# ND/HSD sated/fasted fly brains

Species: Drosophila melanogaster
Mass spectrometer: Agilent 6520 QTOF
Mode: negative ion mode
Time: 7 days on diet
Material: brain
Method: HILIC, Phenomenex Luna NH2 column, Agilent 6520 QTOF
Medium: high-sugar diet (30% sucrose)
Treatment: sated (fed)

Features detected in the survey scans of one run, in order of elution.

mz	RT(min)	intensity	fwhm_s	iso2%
876.548	1.81	7.2e2	11	-
578.343	1.83	1.4e3	8	-
582.345	1.83	1.4e3	9	-
552.331	1.83	1.4e3	7	-
554.329	1.83	1.3e3	5	-
556.325	1.83	1.2e3	5	-
780.540	1.83	7.4e2	29	-
120.038	1.84	1.3e3	32	-
374.288	1.84	1.2e3	13	-
1030.016	1.84	1.2e3	13	-
854.555	1.84	1.2e3	29	-
762.527	1.84	1.1e3	16	-
681.303	1.84	1.1e3	24	-
722.493	1.84	8.7e2	9	-
794.007	1.84	7.9e2	10	-
807.989	1.84	7.6e2	26	-
672.268	1.86	2.0e3	6	-
132.936	1.86	1.6e3	37	-
293.175	1.86	9.7e2	23	-
585.340	1.86	7.2e2	28	-
325.020	1.86	7.0e2	8	-
824.540	1.86	6.4e2	11	-
702.540	1.88	2.0e3	9	-
176.982	1.88	1.7e3	19	-
661.520	1.88	1.5e3	10	-
210.917	1.88	1.3e3	14	-
686.490	1.88	1.3e3	7	-
700.504	1.88	1.3e3	15	-
657.494	1.88	1.2e3	7	-
546.451	1.88	1.0e3	8	-
685.523	1.88	9.0e2	10	-
830.594	1.88	8.7e2	5	-
473.277	1.88	8.0e2	15	-
545.459	1.88	7.2e2	8	-
174.058	1.88	7.0e2	32	-
732.526	1.88	6.5e2	11	-
853.544	1.88	6.5e2	30	-
193.050	1.89	1.1e3	5	-
241.054	1.89	1.1e3	6	-
743.240	1.89	9.3e2	17	-
637.305	1.89	8.1e2	10	-
298.050	1.89	8.0e2	16	-
316.244	1.89	7.9e2	27	-
249.026	1.91	1.2e3	13	-
696.461	1.91	1.0e3	6	-
596.335	1.91	9.3e2	12	-
618.515	1.91	8.9e2	25	-
114.926	1.91	8.0e2	41	-
590.495	1.91	7.9e2	28	-
759.232	1.91	7.7e2	16	-
176.928	1.93	8.3e2	47	-
724.505	1.93	7.9e2	23	-
439.315	1.93	7.5e2	6	-
204.913	1.93	6.9e2	29	-
459.325	1.94	1.4e3	26	-
122.967	1.94	1.1e3	35	-
622.542	1.94	7.4e2	25	-
60.017	1.94	7.2e2	17	-
637.585	1.96	1.1e3	22	-
576.493	1.96	9.0e2	28	-
446.207	1.96	8.4e2	8	-
823.581	1.96	8.2e2	34	-
679.552	1.96	6.7e2	9	-
299.032	1.98	1.0e3	12	-
414.295	1.98	9.3e2	21	-
568.501	1.98	8.5e2	16	-
254.960	1.98	7.7e2	17	-
94.981	1.98	7.3e2	49	-
570.467	1.99	1.2e3	29	-
524.276	1.99	1.1e3	26	-
543.456	1.99	1.1e3	30	-
284.272	1.99	8.2e2	14	-
569.463	1.99	7.8e2	14	-
321.218	1.99	7.1e2	37	-
567.541	2.01	1.3e3	14	-
134.973	2.01	1.0e3	24	-
614.538	2.01	7.7e2	26	-
554.514	2.01	7.2e2	6	-
714.411	2.02	1.7e3	15	-
314.267	2.02	1.2e3	14	-
655.578	2.02	1.0e3	24	-
549.534	2.02	8.7e2	23	-
439.321	2.02	7.2e2	8	-
447.062	2.02	6.3e2	19	-
293.226	2.04	1.5e3	10	-
149.010	2.04	1.3e3	18	-
427.358	2.04	1.1e3	30	-
225.023	2.04	1.1e3	11	-
270.879	2.04	1.0e3	17	-
734.396	2.04	9.5e2	19	-
285.097	2.04	9.0e2	13	-
509.474	2.04	7.4e2	19	-
311.080	2.04	6.9e2	20	-
207.163	2.04	6.9e2	21	-
177.042	2.04	6.4e2	7	-
417.320	2.06	1.3e3	23	-
562.517	2.06	1.2e3	27	-
171.136	2.06	1.2e3	6	-
324.236	2.06	1.0e3	26	-
373.275	2.06	8.4e2	9	-
